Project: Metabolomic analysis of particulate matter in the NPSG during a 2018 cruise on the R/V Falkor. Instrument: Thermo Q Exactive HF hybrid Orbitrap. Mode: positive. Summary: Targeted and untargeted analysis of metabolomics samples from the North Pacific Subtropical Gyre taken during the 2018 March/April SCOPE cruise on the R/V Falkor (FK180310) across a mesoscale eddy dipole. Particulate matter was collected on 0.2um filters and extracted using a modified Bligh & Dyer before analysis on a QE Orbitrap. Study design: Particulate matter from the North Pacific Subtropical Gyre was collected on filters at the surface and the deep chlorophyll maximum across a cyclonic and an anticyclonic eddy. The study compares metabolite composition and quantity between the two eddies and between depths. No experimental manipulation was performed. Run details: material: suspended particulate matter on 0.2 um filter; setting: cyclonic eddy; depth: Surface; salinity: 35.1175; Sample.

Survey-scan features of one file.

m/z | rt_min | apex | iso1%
71.050 | 4.13 | 5.1e4 | -
240.142 | 4.13 | 4.5e4 | -
286.165 | 4.15 | 7.9e4 | -
297.050 | 4.15 | 4.9e4 | -
140.079 | 4.15 | 4.8e4 | -
126.092 | 4.15 | 4.7e4 | -
373.094 | 4.16 | 4.4e4 | -
369.226 | 4.18 | 5.1e4 | -
168.088 | 4.19 | 1.2e5 | -
172.116 | 4.22 | 5.4e4 | -
292.212 | 4.22 | 4.9e4 | -
137.046 | 4.24 | 1.0e5 | -
251.985 | 4.24 | 5.3e4 | -
203.092 | 4.25 | 6.4e4 | -
89.108 | 4.25 | 5.5e4 | -
137.107 | 4.25 | 5.0e4 | -
220.154 | 4.25 | 4.6e4 | -
158.118 | 4.27 | 1.3e5 | -
247.167 | 4.27 | 6.2e4 | -
397.184 | 4.27 | 5.2e4 | -
323.147 | 4.27 | 5.1e4 | -
149.096 | 4.28 | 1.4e5 | -
146.118 | 4.28 | 1.3e5 | -
273.170 | 4.28 | 7.5e4 | -
106.066 | 4.28 | 7.0e4 | -
137.133 | 4.28 | 6.3e4 | -
83.086 | 4.28 | 6.0e4 | -
358.222 | 4.28 | 5.8e4 | -
309.131 | 4.28 | 5.7e4 | -
244.191 | 4.28 | 5.6e4 | -
101.071 | 4.28 | 5.5e4 | -
432.259 | 4.28 | 5.1e4 | -
196.109 | 4.30 | 9.0e4 | -
339.142 | 4.30 | 7.1e4 | -
140.144 | 4.30 | 6.2e4 | -
130.958 | 4.30 | 5.2e4 | -
343.212 | 4.30 | 5.1e4 | -
345.191 | 4.31 | 5.9e4 | -
402.249 | 4.31 | 5.0e4 | -
443.226 | 4.31 | 4.9e4 | -
105.044 | 4.31 | 4.8e4 | -
94.066 | 4.33 | 3.0e5 | -
281.174 | 4.33 | 5.5e4 | -
309.168 | 4.33 | 5.5e4 | -
359.168 | 4.33 | 5.3e4 | -
237.148 | 4.34 | 1.3e5 | -
160.037 | 4.34 | 5.9e4 | -
195.027 | 4.34 | 5.7e4 | -
149.060 | 4.34 | 4.9e4 | -
181.170 | 4.36 | 1.8e5 | -
91.030 | 4.36 | 1.1e5 | -
218.102 | 4.36 | 6.1e4 | -
434.275 | 4.36 | 5.9e4 | -
120.081 | 4.37 | 2.4e5 | -
146.093 | 4.37 | 9.2e4 | -
162.076 | 4.37 | 7.8e4 | -
295.190 | 4.37 | 7.2e4 | -
240.123 | 4.37 | 6.1e4 | -
278.212 | 4.37 | 5.0e4 | -
223.169 | 4.37 | 4.3e4 | -
126.066 | 4.39 | 1.9e5 | -
176.035 | 4.39 | 1.0e5 | -
315.143 | 4.39 | 7.0e4 | -
128.131 | 4.39 | 6.9e4 | -
279.159 | 4.39 | 6.5e4 | -
235.132 | 4.39 | 6.5e4 | -
167.154 | 4.39 | 5.8e4 | -
84.045 | 4.39 | 5.4e4 | -
396.223 | 4.39 | 5.2e4 | -
241.004 | 4.39 | 4.8e4 | -
149.117 | 4.39 | 4.8e4 | -
216.123 | 4.41 | 6.6e4 | -
173.081 | 4.41 | 6.3e4 | -
221.154 | 4.41 | 5.2e4 | -
207.138 | 4.42 | 7.8e4 | -
232.191 | 4.42 | 6.4e4 | -
187.144 | 4.42 | 6.3e4 | -
177.133 | 4.42 | 5.9e4 | -
205.122 | 4.42 | 5.5e4 | -
135.117 | 4.44 | 1.2e5 | -
174.137 | 4.44 | 9.7e4 | -
283.283 | 4.44 | 8.9e4 | -
151.148 | 4.44 | 8.8e4 | -
113.096 | 4.44 | 8.6e4 | -
381.231 | 4.44 | 5.2e4 | -
87.056 | 4.45 | 5.4e4 | -
126.092 | 4.45 | 4.5e4 | -
103.087 | 4.45 | 4.4e4 | -
84.056 | 4.47 | 4.8e4 | -
71.050 | 4.48 | 5.4e4 | -
287.089 | 4.48 | 5.3e4 | -
381.189 | 4.48 | 4.6e4 | -
225.149 | 4.50 | 8.7e4 | -
224.128 | 4.50 | 7.5e4 | -
310.310 | 4.50 | 7.5e4 | -
85.029 | 4.50 | 5.6e4 | -
427.231 | 4.50 | 5.6e4 | -
237.911 | 4.50 | 5.3e4 | -
363.221 | 4.50 | 5.1e4 | -
196.004 | 4.51 | 6.5e4 | -
432.259 | 4.51 | 5.5e4 | -
259.154 | 4.51 | 5.1e4 | -
241.003 | 4.54 | 4.3e4 | -
192.123 | 4.56 | 1.2e5 | -
367.173 | 4.56 | 4.9e4 | -
415.195 | 4.56 | 4.0e4 | -
149.133 | 4.57 | 7.6e4 | -
101.108 | 4.57 | 5.9e4 | -
142.086 | 4.57 | 5.2e4 | -
124.044 | 4.57 | 4.3e4 | -
193.086 | 4.57 | 4.3e4 | -
364.197 | 4.59 | 1.2e5 | -
285.144 | 4.59 | 7.0e4 | -
300.181 | 4.59 | 6.8e4 | -
268.155 | 4.59 | 6.0e4 | -
388.233 | 4.59 | 5.0e4 | -
140.107 | 4.60 | 5.5e4 | -
167.093 | 4.60 | 5.2e4 | -
323.147 | 4.60 | 5.1e4 | -
140.144 | 4.62 | 5.0e4 | -
284.149 | 4.62 | 4.5e4 | -
107.967 | 4.65 | 1.2e5 | -
103.087 | 4.65 | 5.5e4 | -
101.071 | 4.65 | 5.4e4 | -
110.069 | 4.65 | 4.4e4 | -
97.102 | 4.65 | 4.2e4 | -
149.060 | 4.67 | 5.2e4 | -
97.040 | 4.67 | 4.7e4 | -
411.990 | 4.67 | 4.6e4 | -
142.123 | 4.67 | 4.6e4 | -
89.108 | 4.67 | 4.3e4 | -
244.118 | 4.67 | 4.3e4 | -
256.155 | 4.67 | 4.1e4 | -
116.107 | 4.70 | 2.8e5 | -
319.895 | 4.70 | 7.3e4 | -
247.167 | 4.70 | 6.0e4 | -
236.149 | 4.70 | 4.9e4 | -
140.079 | 4.71 | 4.2e4 | -
158.027 | 4.73 | 4.9e4 | -
278.211 | 4.74 | 4.4e4 | -
198.113 | 4.77 | 4.9e4 | -
256.264 | 4.77 | 4.9e4 | -
140.107 | 4.77 | 4.6e4 | -
188.092 | 4.79 | 1.4e5 | -
204.079 | 4.79 | 6.9e4 | -
232.118 | 4.79 | 6.7e4 | -
184.097 | 4.79 | 5.9e4 | -
397.184 | 4.79 | 5.2e4 | -
281.174 | 4.79 | 4.7e4 | -
84.045 | 4.79 | 4.6e4 | -
159.028 | 4.80 | 1.9e5 | -
228.131 | 4.80 | 8.0e4 | -
157.170 | 4.80 | 4.0e4 | -
228.098 | 4.82 | 1.0e5 | -
121.966 | 4.85 | 4.6e4 | -
250.080 | 4.87 | 7.9e4 | -
381.231 | 4.87 | 5.3e4 | -
140.079 | 4.87 | 5.1e4 | -
287.089 | 4.87 | 5.0e4 | -
111.067 | 4.87 | 4.3e4 | -
149.060 | 4.88 | 5.0e4 | -
137.133 | 4.88 | 4.5e4 | -
424.254 | 4.88 | 4.0e4 | -
341.104 | 4.88 | 3.9e4 | -
215.164 | 4.90 | 1.3e5 | -
345.191 | 4.90 | 5.2e4 | -
105.045 | 4.90 | 4.4e4 | -
97.102 | 4.93 | 4.4e4 | -
402.248 | 4.94 | 4.8e4 | -
113.071 | 4.96 | 4.6e4 | -
237.185 | 4.96 | 4.4e4 | -
150.078 | 4.97 | 7.7e4 | -
244.191 | 4.99 | 5.1e4 | -
235.133 | 4.99 | 4.7e4 | -
115.123 | 4.99 | 4.2e4 | -
319.195 | 5.00 | 5.8e4 | -
212.136 | 5.00 | 5.5e4 | -
149.117 | 5.00 | 5.3e4 | -
107.050 | 5.00 | 4.5e4 | -
218.103 | 5.02 | 5.4e4 | -
281.175 | 5.02 | 5.3e4 | -
261.121 | 5.02 | 4.5e4 | -
313.201 | 5.02 | 4.5e4 | -
427.231 | 5.02 | 4.2e4 | -
311.244 | 5.04 | 8.4e4 | -
84.045 | 5.04 | 5.3e4 | -
277.199 | 5.04 | 5.2e4 | -
420.223 | 5.04 | 5.1e4 | -
297.049 | 5.04 | 4.1e4 | -
220.154 | 5.04 | 4.1e4 | -
301.165 | 5.05 | 1.3e5 | -
241.003 | 5.05 | 4.8e4 | -
396.223 | 5.07 | 5.9e4 | -
278.196 | 5.07 | 5.6e4 | -
335.978 | 5.08 | 5.2e4 | -
369.227 | 5.10 | 4.7e4 | -
207.170 | 5.11 | 1.7e5 | -
344.206 | 5.11 | 5.5e4 | -
278.212 | 5.11 | 5.3e4 | -
153.102 | 5.11 | 4.8e4 | -
